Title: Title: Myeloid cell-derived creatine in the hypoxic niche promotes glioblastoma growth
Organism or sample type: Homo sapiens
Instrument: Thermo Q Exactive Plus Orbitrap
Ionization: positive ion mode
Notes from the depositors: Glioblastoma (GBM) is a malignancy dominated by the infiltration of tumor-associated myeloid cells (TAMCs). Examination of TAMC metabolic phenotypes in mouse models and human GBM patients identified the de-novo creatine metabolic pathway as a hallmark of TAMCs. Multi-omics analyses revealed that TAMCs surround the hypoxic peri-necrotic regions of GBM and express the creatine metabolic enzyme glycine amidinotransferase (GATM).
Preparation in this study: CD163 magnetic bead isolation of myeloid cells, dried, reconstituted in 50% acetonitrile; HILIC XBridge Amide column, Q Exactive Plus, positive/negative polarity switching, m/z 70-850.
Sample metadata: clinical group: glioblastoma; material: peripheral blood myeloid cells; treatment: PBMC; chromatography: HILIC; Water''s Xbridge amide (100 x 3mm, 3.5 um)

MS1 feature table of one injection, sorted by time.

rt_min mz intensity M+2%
4.95 80.0324 2.8e4 -
4.95 279.0932 2.0e4 -
4.95 760.5815 1.9e4 -
4.95 177.0882 1.7e4 -
4.95 468.5815 1.3e4 -
4.95 214.8360 1.2e4 -
4.95 195.1127 1.1e4 -
4.98 131.1623 2.2e4 -
4.98 123.0844 1.8e4 -
4.98 186.1124 1.8e4 -
4.98 155.0814 1.4e4 -
4.98 284.3310 1.4e4 -
4.98 298.1858 1.3e4 -
4.98 130.0498 1.3e4 -
4.98 366.9746 1.1e4 -
5.02 172.8515 3.1e4 -
5.02 228.2322 2.9e4 -
5.02 86.0712 2.0e4 -
5.02 166.0545 1.9e4 -
5.02 92.0368 1.9e4 -
5.02 347.3347 1.8e4 -
5.02 228.1383 1.5e4 -
5.02 515.3263 1.5e4 -
5.02 400.3055 1.3e4 -
5.02 638.8460 1.2e4 -
5.02 523.3030 1.1e4 -
5.02 92.0600 9.3e3 -
5.02 528.5378 9.2e3 -
5.05 447.3466 3.7e4 -
5.05 536.2551 2.1e4 -
5.05 183.1936 1.7e4 -
5.05 431.2249 1.6e4 -
5.05 134.0811 1.4e4 -
5.05 258.2175 1.1e4 -
5.08 405.0529 4.3e4 43
5.08 93.0447 3.7e4 -
5.08 266.1517 1.9e4 -
5.08 142.1227 1.3e4 -
5.08 135.1015 1.3e4 -
5.08 617.3642 1.1e4 -
5.08 112.1120 1.0e4 -
5.11 83.0579 1.2e5 -
5.11 83.0685 2.3e4 -
5.11 562.3436 2.3e4 -
5.11 314.3415 2.1e4 -
5.11 230.1750 2.1e4 -
5.11 580.2804 1.8e4 -
5.11 475.2510 1.4e4 -
5.11 624.3059 1.4e4 -
5.11 585.2867 1.1e4 -
5.14 703.5724 3.6e4 -
5.14 83.0398 2.2e4 -
5.14 711.3537 2.1e4 -
5.14 87.0552 1.8e4 -
5.14 121.0589 1.3e4 -
5.14 203.1835 1.2e4 -
5.14 196.9612 1.2e4 -
5.14 330.3362 1.1e4 -
5.14 182.0258 9.7e3 -
5.17 156.8451 6.3e4 -
5.17 100.0392 5.0e4 -
5.17 142.8692 3.1e4 -
5.17 667.3282 2.8e4 -
5.17 106.0524 2.7e4 -
5.17 83.0335 2.0e4 -
5.17 584.3553 1.9e4 -
5.17 174.1277 1.8e4 -
5.17 82.0525 1.7e4 -
5.17 286.3103 1.6e4 -
5.17 81.0364 1.1e4 -
5.17 253.1912 1.0e4 -
5.21 437.0428 9.3e4 -
5.21 197.0395 7.9e4 -
5.21 158.8431 6.8e4 -
5.21 109.0715 3.3e4 -
5.21 230.1398 3.2e4 -
5.21 570.3548 2.3e4 -
5.21 284.3311 1.6e4 -
5.21 138.0549 1.2e4 -
5.21 204.9674 1.1e4 -
5.21 106.0393 1.0e4 -
5.24 104.1069 1.1e5 -
5.24 544.3397 8.4e4 -
5.24 546.3553 7.3e4 -
5.24 524.3712 7.1e4 -
5.24 403.0817 4.5e4 -
5.24 543.0749 2.6e4 -
5.24 790.5559 2.6e4 -
5.24 140.8712 2.4e4 -
5.24 114.8941 2.3e4 -
5.24 385.3421 1.7e4 -
5.24 448.3501 1.6e4 -
5.24 690.4248 1.6e4 -
5.24 97.0396 1.2e4 -
5.24 368.4244 1.1e4 -
5.27 522.3558 1.5e5 -
5.27 303.1204 3.4e4 -
5.27 274.2378 1.6e4 -
5.27 180.9782 1.2e4 -
5.27 161.0919 1.1e4 -
5.27 328.1966 1.1e4 -
5.30 116.0684 1.7e4 -
5.30 133.0759 1.1e4 -
5.30 65.0261 1.1e4 -
5.30 229.1989 1.0e4 -
5.30 160.8410 8.5e3 -
5.33 520.3397 3.1e5 -
5.33 282.1911 3.2e4 -
5.33 439.0395 3.1e4 -
5.33 558.2947 2.6e4 -
5.33 167.0927 2.2e4 -
5.33 371.0918 2.1e4 -
5.33 179.0637 1.7e4 -
5.33 96.0573 1.6e4 -
5.33 374.3625 1.4e4 -
5.33 139.1229 1.3e4 -
5.33 200.1838 1.3e4 -
5.33 194.1175 1.2e4 -
5.33 123.9714 1.2e4 -
5.37 496.3396 9.1e4 -
5.37 121.9696 2.4e4 -
5.37 146.1175 2.2e4 -
5.37 258.2793 1.9e4 -
5.37 189.1229 1.4e4 -
5.37 477.2097 1.4e4 -
5.40 83.0336 2.0e4 -
5.40 488.3583 1.9e4 -
5.43 421.0480 2.2e4 -
5.43 565.2615 2.0e4 -
5.43 183.1240 1.5e4 -
5.43 98.9749 1.3e4 -
5.47 336.6903 2.5e4 -
5.47 338.6878 1.4e4 -
5.50 112.8956 3.7e5 -
5.50 208.1542 3.0e5 -
5.50 94.0525 2.5e5 -
5.50 155.1542 5.0e4 -
5.50 81.0476 4.6e4 -
5.50 444.3315 2.4e4 -
5.50 680.4781 2.0e4 -
5.50 106.0517 1.9e4 -
5.50 474.2904 1.6e4 -
5.53 83.0875 1.8e4 -
5.53 521.2354 1.6e4 -
5.53 410.1865 1.5e4 -
5.56 262.7581 3.9e4 -
5.56 450.3211 3.7e4 -
5.56 452.2773 2.5e4 -
5.56 518.3172 1.9e4 -
5.56 583.2718 1.7e4 -
5.56 115.0946 1.1e4 -
5.59 246.2063 1.1e5 -
5.59 353.2586 3.4e4 -
5.59 153.1021 3.1e4 -
5.59 562.3428 2.2e4 -
5.59 187.1075 2.0e4 -
5.59 107.0603 1.9e4 -
5.59 219.9466 1.4e4 -
5.63 540.3301 3.1e4 -
5.63 606.3686 2.3e4 -
5.63 572.8071 2.2e4 -
5.63 790.4675 2.1e4 -
5.63 120.0808 2.0e4 -
5.63 638.8451 1.8e4 -
5.63 134.0712 1.6e4 -
5.63 650.3938 1.5e4 -
5.63 155.0925 1.3e4 -
5.63 189.0524 1.1e4 -
5.66 156.1382 9.9e4 -
5.66 174.1488 3.3e4 -
5.66 106.0524 2.7e4 -
5.66 253.2274 2.5e4 -
5.66 628.3809 1.6e4 -
5.66 182.0923 1.6e4 -
5.66 152.0221 1.5e4 -
5.66 627.2970 1.4e4 -
5.66 536.3345 1.3e4 -
5.66 194.8987 1.3e4 -
5.69 200.1643 4.9e4 -
5.69 77.0709 4.6e4 -
5.69 116.8908 3.1e4 -
5.69 164.0818 2.1e4 -
5.69 199.0012 2.1e4 -
5.69 247.2096 2.0e4 -
5.69 134.1175 1.6e4 -
5.69 200.0076 1.5e4 -
5.69 210.8729 1.2e4 -
5.72 155.1178 2.6e4 -
5.72 239.1752 2.5e4 -
5.72 196.1181 1.3e4 -
5.72 404.0843 1.2e4 -
5.76 186.9953 3.4e5 -
5.76 268.9986 1.8e5 -
5.76 284.9723 5.5e4 -
5.76 241.0606 2.8e4 -
5.76 289.2203 2.2e4 -
5.76 204.9673 1.5e4 -
5.76 254.1599 1.4e4 -
5.76 400.3050 1.1e4 -
5.76 271.8057 1.1e4 -
